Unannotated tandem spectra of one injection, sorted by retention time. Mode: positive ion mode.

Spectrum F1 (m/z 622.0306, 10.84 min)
103.0775, 6 / 214.0524, 6 / 246.9227, 6 / 288.0938, 6 / 289.9412, 10 / 324.3015, 7 / 334.2379, 6 / 347.9688, 6 / 455.9971, 9 / 477.9767, 14 / 485.3678, 8 / 540.0001, 7 / 556.6572, 6 / 622.0311, 100

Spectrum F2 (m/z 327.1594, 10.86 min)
220.8718, 15 / 228.8963, 13 / 235.8905, 17 / 238.8768, 14 / 239.0668, 18 / 240.8825, 15 / 243.8838, 16 / 261.8980, 44 / 263.8882, 20 / 271.0978, 19 / 279.9074, 26 / 281.9019, 28 / 284.9186, 13 / 327.1569, 100

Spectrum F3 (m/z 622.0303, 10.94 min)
188.9077, 5 / 263.1600, 5 / 287.9414, 4 / 290.9328, 7 / 352.2605, 6 / 353.9627, 5 / 354.7729, 4 / 461.1809, 5 / 540.0082, 13 / 558.0092, 8 / 584.2881, 6 / 599.2311, 6 / 619.4331, 5 / 622.0288, 100

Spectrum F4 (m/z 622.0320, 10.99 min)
123.0793, 9 / 158.9977, 9 / 240.8338, 8 / 383.1628, 12 / 480.1690, 9 / 481.1630, 8 / 539.2013, 8 / 539.9949, 13 / 576.6729, 9 / 580.1496, 8 / 581.8488, 9 / 619.3821, 9 / 619.4437, 9 / 622.0268, 100

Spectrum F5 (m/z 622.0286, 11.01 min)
127.9885, 10 / 159.1112, 11 / 190.9087, 10 / 227.9296, 15 / 246.9739, 10 / 265.9421, 10 / 273.1851, 12 / 305.0382, 10 / 405.7487, 14 / 413.9771, 10 / 479.1788, 11 / 541.7171, 10 / 546.3828, 13 / 622.0267, 100

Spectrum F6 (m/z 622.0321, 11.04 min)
93.0405, 10 / 245.9423, 8 / 274.9364, 13 / 310.8459, 8 / 312.9344, 9 / 331.9531, 13 / 331.9786, 9 / 349.9675, 9 / 393.9684, 9 / 402.2455, 8 / 451.0023, 9 / 540.0219, 14 / 578.6747, 10 / 622.0269, 100

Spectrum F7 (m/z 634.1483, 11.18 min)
159.0929, 6 / 167.0591, 7 / 223.0622, 13 / 227.0421, 11 / 243.0701, 7 / 285.0098, 6 / 298.0845, 8 / 356.0739, 14 / 372.1017, 12 / 373.1017, 8 / 374.0981, 7 / 448.1195, 6 / 605.4195, 6 / 634.1511, 100

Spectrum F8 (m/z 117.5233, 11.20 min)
74.9299, 62 / 76.9348, 100 / 94.9411, 41

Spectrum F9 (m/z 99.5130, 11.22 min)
88.0020, 21 / 97.0103, 100

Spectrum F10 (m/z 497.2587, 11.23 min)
115.0405, 22 / 157.0166, 31 / 161.1307, 20 / 181.0150, 29 / 189.0165, 22 / 190.9988, 24 / 229.0397, 35 / 281.0828, 21 / 332.1528, 35 / 335.1506, 100 / 335.2590, 30 / 336.1522, 28 / 337.1462, 41 / 479.2813, 21

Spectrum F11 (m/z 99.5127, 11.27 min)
87.5028, 19 / 88.0058, 15 / 88.5038, 12 / 97.0096, 100 / 99.5129, 53

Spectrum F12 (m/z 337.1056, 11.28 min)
109.0774, 9 / 186.8887, 9 / 200.9473, 6 / 213.0567, 7 / 214.8750, 7 / 252.0729, 7 / 288.8875, 8 / 293.9249, 8 / 308.8986, 7 / 322.9650, 10 / 335.2419, 11 / 337.1064, 100

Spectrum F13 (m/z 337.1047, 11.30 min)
99.0841, 9 / 125.1296, 13 / 128.9625, 10 / 141.0676, 9 / 153.9954, 8 / 154.8939, 8 / 201.0668, 7 / 220.9336, 8 / 223.8302, 15 / 291.0837, 9 / 295.1333, 11 / 295.8915, 10 / 321.3247, 8 / 337.1049, 100

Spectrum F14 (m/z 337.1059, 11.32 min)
83.0867, 6 / 98.1035, 8 / 111.0811, 7 / 135.1143, 12 / 142.1302, 7 / 149.1353, 15 / 153.1265, 7 / 185.1592, 6 / 216.9686, 6 / 303.3034, 9 / 303.8217, 8 / 321.0331, 7 / 335.2343, 7 / 337.1039, 100

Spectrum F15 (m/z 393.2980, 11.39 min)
93.0729, 12 / 111.1176, 13 / 116.9706, 14 / 123.1210, 18 / 136.9895, 12 / 139.0055, 14 / 181.1892, 15 / 182.0184, 14 / 186.9924, 12 / 190.9046, 17 / 226.0697, 15 / 310.8365, 12 / 350.1358, 14 / 393.2968, 100

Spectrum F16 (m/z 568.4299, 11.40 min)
93.0737, 11 / 119.0829, 12 / 120.0906, 13 / 133.0996, 11 / 147.1157, 11 / 171.1148, 12 / 173.1367, 12 / 175.1535, 12 / 195.1200, 15 / 197.1182, 11 / 209.1276, 14 / 430.3348, 13 / 476.3632, 22 / 568.4305, 100

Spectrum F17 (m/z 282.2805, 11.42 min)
83.0879, 35 / 116.9729, 54 / 200.0386, 40 / 200.2000, 32 / 219.9925, 30 / 223.2471, 35 / 240.8765, 38 / 248.0575, 46 / 248.9198, 51 / 261.8686, 49 / 261.8942, 61 / 277.9089, 31 / 279.9050, 100 / 282.2808, 43

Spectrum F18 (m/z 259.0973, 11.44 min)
102.9534, 8 / 161.0947, 9 / 187.0439, 7 / 189.0522, 9 / 191.7749, 7 / 205.0474, 21 / 210.8972, 7 / 213.0511, 6 / 215.8808, 8 / 216.0409, 7 / 228.0486, 6 / 229.0487, 24 / 244.0701, 13 / 259.0943, 100

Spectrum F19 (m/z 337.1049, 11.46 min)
119.0880, 7 / 121.0996, 6 / 139.1490, 7 / 149.1248, 8 / 163.1453, 8 / 174.9912, 8 / 179.1454, 6 / 226.2095, 13 / 262.2329, 7 / 277.2879, 7 / 288.8812, 9 / 321.2706, 9 / 321.3059, 16 / 337.1058, 100

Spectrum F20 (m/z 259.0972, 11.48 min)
97.1032, 8 / 140.0309, 7 / 177.0504, 7 / 183.1097, 7 / 201.0579, 9 / 203.0805, 10 / 205.0522, 8 / 208.8973, 9 / 213.0577, 6 / 228.0579, 7 / 228.8955, 12 / 229.0497, 18 / 235.8973, 7 / 259.0947, 100

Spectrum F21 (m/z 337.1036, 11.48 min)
112.1199, 12 / 117.9632, 11 / 128.1069, 11 / 135.1129, 11 / 184.8900, 10 / 201.1706, 15 / 214.8776, 11 / 233.9021, 12 / 234.2228, 10 / 254.2204, 9 / 288.8609, 12 / 321.3156, 10 / 335.2572, 13 / 337.1028, 100

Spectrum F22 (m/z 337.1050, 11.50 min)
85.0269, 9 / 89.0593, 6 / 111.0808, 8 / 136.9726, 10 / 140.0677, 8 / 171.9541, 7 / 194.0857, 6 / 226.2074, 6 / 240.1865, 5 / 290.8986, 6 / 296.3406, 4 / 321.3102, 15 / 335.1531, 14 / 337.1063, 100

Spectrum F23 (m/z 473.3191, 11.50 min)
249.0650, 19 / 250.0868, 17 / 305.1342, 27 / 306.1393, 9 / 307.1425, 9 / 361.1931, 100 / 362.1920, 18 / 381.8065, 10 / 385.7453, 10 / 417.2544, 28 / 418.2610, 16 / 419.2654, 20 / 427.9676, 8 / 473.3190, 88

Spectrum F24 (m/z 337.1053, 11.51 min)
114.1301, 5 / 161.0485, 6 / 163.1485, 5 / 170.1554, 6 / 198.1975, 10 / 226.2146, 4 / 233.8707, 7 / 257.0608, 4 / 265.0770, 5 / 270.8952, 4 / 279.0764, 5 / 300.9318, 5 / 321.3222, 4 / 337.1060, 100

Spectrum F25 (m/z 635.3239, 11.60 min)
447.2209, 3 / 448.2278, 2 / 459.2166, 1 / 460.2271, 3 / 461.2355, 5 / 462.2385, 3 / 473.2314, 1 / 533.2580, 3 / 534.2590, 2 / 535.2645, 2 / 561.2875, 14 / 562.2967, 3 / 563.3015, 4 / 635.3243, 100

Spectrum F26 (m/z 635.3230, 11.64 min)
445.1944, 5 / 447.2216, 5 / 460.2353, 3 / 461.2349, 4 / 462.2357, 2 / 487.2551, 3 / 519.2470, 4 / 533.2627, 3 / 535.2756, 3 / 561.2900, 14 / 562.2902, 3 / 563.2941, 5 / 607.2700, 3 / 635.3207, 100

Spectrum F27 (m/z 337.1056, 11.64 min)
97.1032, 6 / 177.1687, 13 / 184.0749, 6 / 225.8816, 8 / 272.8738, 15 / 290.8857, 7 / 296.0863, 10 / 300.8763, 7 / 308.1232, 8 / 335.1794, 5 / 337.1049, 100

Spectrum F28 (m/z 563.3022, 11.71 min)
185.1060, 2 / 405.2105, 3 / 418.2149, 3 / 419.2255, 4 / 433.2093, 4 / 434.2023, 4 / 435.2569, 8 / 447.2218, 12 / 448.2236, 3 / 448.2737, 2 / 461.2378, 4 / 535.2773, 6 / 536.3128, 3 / 563.3021, 100

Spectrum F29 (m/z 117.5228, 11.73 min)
74.9381, 79 / 94.9419, 100 / 96.9450, 74

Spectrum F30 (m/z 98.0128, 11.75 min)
74.9391, 23 / 88.0031, 100 / 98.0154, 58

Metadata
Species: Citrus sinensis
Instrument: maXis 4G
Preparation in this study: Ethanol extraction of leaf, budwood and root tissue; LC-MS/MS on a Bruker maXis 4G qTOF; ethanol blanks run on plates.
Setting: orchard grove
Extract: ethanol
Strain: Valencia scion
Genotype: rootstock Swingle
Material: Leaf
Disease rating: 2.5
Title: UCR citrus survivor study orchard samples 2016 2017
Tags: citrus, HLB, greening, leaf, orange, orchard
